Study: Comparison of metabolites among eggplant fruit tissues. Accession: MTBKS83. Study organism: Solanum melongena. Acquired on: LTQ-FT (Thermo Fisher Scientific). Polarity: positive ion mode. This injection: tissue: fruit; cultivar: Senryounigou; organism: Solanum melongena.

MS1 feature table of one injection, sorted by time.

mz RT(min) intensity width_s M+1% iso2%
617.236 18.31 1.7e3 11 - -
551.853 18.35 1.4e3 32 - -
1118.637 18.35 8.4e2 29 - -
441.118 18.40 1.2e3 13 - -
810.896 18.40 1.1e3 29 - -
1119.688 18.40 8.8e2 60 - -
441.112 18.44 1.9e3 11 - -
1141.661 18.48 6.6e2 16 - -
1197.379 18.58 1.3e3 19 - -
1102.789 18.58 1.1e3 76 - -
609.242 18.58 8.0e2 19 - -
490.192 18.62 2.9e3 18 - -
1494.613 18.62 1.5e3 84 - -
1102.618 18.62 1.2e3 37 - -
380.038 18.62 9.9e2 60 - -
811.465 18.62 9.0e2 32 - -
610.247 18.62 6.3e2 26 - -
249.208 18.62 5.4e2 24 - -
347.197 18.66 2.7e3 8 - -
626.280 18.71 9.3e2 21 - -
378.016 18.75 1.6e3 37 - -
1214.378 18.75 1.6e3 13 - -
376.053 18.75 9.5e2 250 - -
541.281 18.79 1.2e3 37 - -
811.372 18.84 1.1e3 45 - -
1118.814 18.84 9.9e2 58 - -
1181.348 18.88 2.8e3 13 45 -
378.050 18.88 6.8e2 18 - -
500.239 19.01 2.4e3 13 - -
235.173 19.01 1.3e3 107 - -
810.828 19.05 1.2e3 120 - -
1101.575 19.05 1.2e3 76 - -
1102.537 19.05 1.1e3 57 - -
236.184 19.10 1.9e3 39 - -
1090.282 19.14 1.4e3 16 - -
707.132 19.14 9.1e2 13 - -
822.309 19.18 2.4e3 26 - -
304.637 19.18 1.4e3 113 - -
708.152 19.23 1.0e3 11 - -
610.246 19.27 1.0e3 23 - -
584.309 19.32 2.7e3 10 - -
810.394 19.32 1.6e3 171 - -
376.019 19.36 1.7e3 46 - -
378.050 19.36 8.5e2 39 - -
1119.814 19.36 6.2e2 18 - -
198.185 19.40 1.3e3 46 - -
1141.659 19.40 1.3e3 18 - -
337.091 19.44 3.1e3 10 - -
380.026 19.44 6.7e2 26 - -
339.100 19.49 1.3e3 10 - -
1118.634 19.49 1.3e3 75 - -
721.198 19.53 3.2e3 18 - -
1227.391 19.53 2.2e3 15 - -
378.016 19.53 1.9e3 33 - -
249.206 19.53 1.5e3 74 - -
236.179 19.61 7.9e2 25 - -
377.030 19.61 4.5e2 15 - -
610.298 19.65 1.1e3 124 - -
266.233 19.65 9.1e2 23 - -
379.029 19.65 5.6e2 13 - -
391.287 19.70 1.9e3 21 - -
1334.364 19.70 1.9e3 16 - -
810.325 19.70 1.5e3 102 - -
405.197 19.70 1.1e3 38 - -
1102.616 19.70 9.4e2 39 - -
391.293 19.70 8.4e2 21 - -
785.546 19.83 3.4e3 8 - -
1302.343 19.83 2.0e3 21 - -
304.640 19.83 1.4e3 67 - -
1119.693 19.83 1.3e3 23 - -
1285.312 19.87 1.9e3 18 115 -
1101.534 19.87 1.4e3 18 - -
304.638 19.87 1.3e3 62 - -
610.246 19.87 7.6e2 25 - -
376.019 19.96 1.9e3 17 - -
1494.609 19.96 1.3e3 25 - -
188.017 19.96 8.6e2 54 - -
977.392 20.00 3.2e3 10 - -
707.148 20.00 2.7e3 12 - -
724.172 20.00 1.3e3 20 - -
379.030 20.00 7.8e2 23 - -
377.032 20.00 6.6e2 23 - -
707.193 20.04 2.4e3 12 - -
1119.641 20.04 9.5e2 17 - -
1214.332 20.04 7.8e2 10 - -
249.200 20.08 5.9e2 43 - -
304.634 20.12 1.3e3 85 - -
376.048 20.16 1.6e3 262 - -
610.234 20.16 6.8e2 27 - -
540.947 20.20 2.5e3 133 - -
970.438 20.25 2.6e3 11 - -
970.407 20.25 1.8e3 14 - -
611.289 20.25 8.8e2 16 - -
720.178 20.29 2.6e3 11 - -
1104.708 20.29 1.5e3 38 - -
1299.394 20.34 3.2e3 8 - -
1299.210 20.34 2.7e3 8 78 -
198.185 20.34 1.0e3 63 - -
1118.775 20.38 1.5e3 44 - -
811.464 20.38 1.0e3 100 - -
380.016 20.38 5.8e2 22 - -
551.351 20.43 2.1e3 40 - -
378.016 20.43 2.0e3 47 - -
266.235 20.43 9.2e2 31 - -
721.198 20.47 2.9e3 13 - -
376.019 20.47 1.9e3 19 - -
379.045 20.47 8.5e2 24 - -
1119.696 20.52 1.2e3 24 - -
266.232 20.56 1.9e3 124 - -
377.043 20.61 1.4e3 75 - -
626.280 20.61 1.1e3 69 - -
188.016 20.61 8.2e2 13 - -
609.266 20.65 1.8e3 83 - -
1103.754 20.70 7.5e2 21 - -
541.280 20.74 1.1e3 18 - -
117.589 20.74 7.1e2 23 - -
378.009 20.74 4.2e2 21 - -
1119.779 20.78 1.3e3 37 - -
625.291 20.78 9.0e2 37 - -
610.311 20.78 6.5e2 26 - -
405.446 20.78 5.8e2 18 - -
391.284 20.82 2.2e3 119 - -
378.016 20.82 1.7e3 29 - -
610.246 20.82 9.0e2 57 - -
188.016 20.82 8.9e2 10 - -
376.010 20.82 5.2e2 26 - -
376.019 20.86 2.0e3 21 - -
380.022 20.86 1.2e3 78 - -
810.828 20.86 1.1e3 42 - -
1299.206 20.86 8.3e2 32 - -
1348.381 20.91 1.9e3 16 - -
235.173 20.91 1.5e3 41 - -
1119.637 20.91 9.5e2 55 - -
380.042 21.00 9.8e2 94 - -
405.448 21.00 8.8e2 41 - -
810.505 21.00 5.8e2 16 - -
810.943 21.04 2.1e3 143 - -
609.229 21.04 1.5e3 94 - -
382.029 21.04 1.0e3 79 - -
810.484 21.04 8.3e2 31 - -
811.374 21.09 1.3e3 179 - -
610.212 21.09 7.8e2 31 - -
810.896 21.13 1.6e3 41 - -
1101.577 21.13 1.4e3 50 - -
266.226 21.13 4.7e2 23 - -
1139.614 21.17 9.7e2 60 - -
469.354 21.21 2.1e3 69 - -
1101.784 21.21 1.6e3 230 75 -
1104.720 21.21 1.0e3 33 - -
1102.537 21.21 9.0e2 98 - -
811.947 21.21 7.1e2 30 - -
198.182 21.21 5.4e2 21 - -
721.199 21.25 2.9e3 15 - -
378.016 21.25 2.1e3 33 - -
236.178 21.25 5.6e2 24 - -
304.641 21.30 1.3e3 71 - -
198.185 21.30 1.3e3 36 - -
235.189 21.30 5.4e2 20 - -
610.270 21.30 4.9e2 15 - -
1119.694 21.43 1.7e3 82 - -
1146.757 21.43 1.3e3 39 - -
551.331 21.43 6.6e2 18 - -
224.186 21.47 1.1e3 71 - -
266.234 21.47 8.1e2 17 - -
810.393 21.50 1.7e3 45 76 -
1141.661 21.50 1.6e3 94 - -
610.310 21.50 7.4e2 42 - -
376.019 21.59 2.3e3 50 - -
451.160 21.59 1.8e3 12 - -
1102.580 21.59 9.4e2 73 - -
612.209 21.59 9.0e2 12 - -
1139.701 21.59 8.7e2 66 - -
1119.818 21.62 1.4e3 55 - -
1123.705 21.62 1.3e3 34 - -
610.233 21.62 1.1e3 17 - -
1118.857 21.62 1.1e3 47 - -
610.246 21.62 9.3e2 27 - -
294.264 21.62 8.0e2 12 - -
377.029 21.62 7.0e2 37 - -
376.013 21.62 5.1e2 37 - -
810.326 21.66 1.5e3 85 45 -
1494.581 21.66 1.5e3 47 - -
1118.599 21.66 9.2e2 52 - -
380.013 21.66 9.0e2 32 - -
379.045 21.66 8.3e2 34 - -
609.321 21.66 7.6e2 19 - -
1139.743 21.66 7.4e2 27 - -
810.305 21.66 7.2e2 17 - -
1101.746 21.70 1.8e3 125 - -
304.634 21.70 1.5e3 95 - -
610.259 21.70 1.5e3 83 - -
304.639 21.70 1.1e3 57 - -
391.297 21.70 6.4e2 24 - -
810.349 21.74 1.6e3 73 80 -
1118.551 21.74 6.7e2 20 - -
379.026 21.74 6.4e2 40 - -
1299.330 21.79 2.2e3 10 53 -
1139.562 21.79 5.6e2 22 - -
266.233 21.83 2.0e3 59 - -
626.279 21.83 1.1e3 18 - -
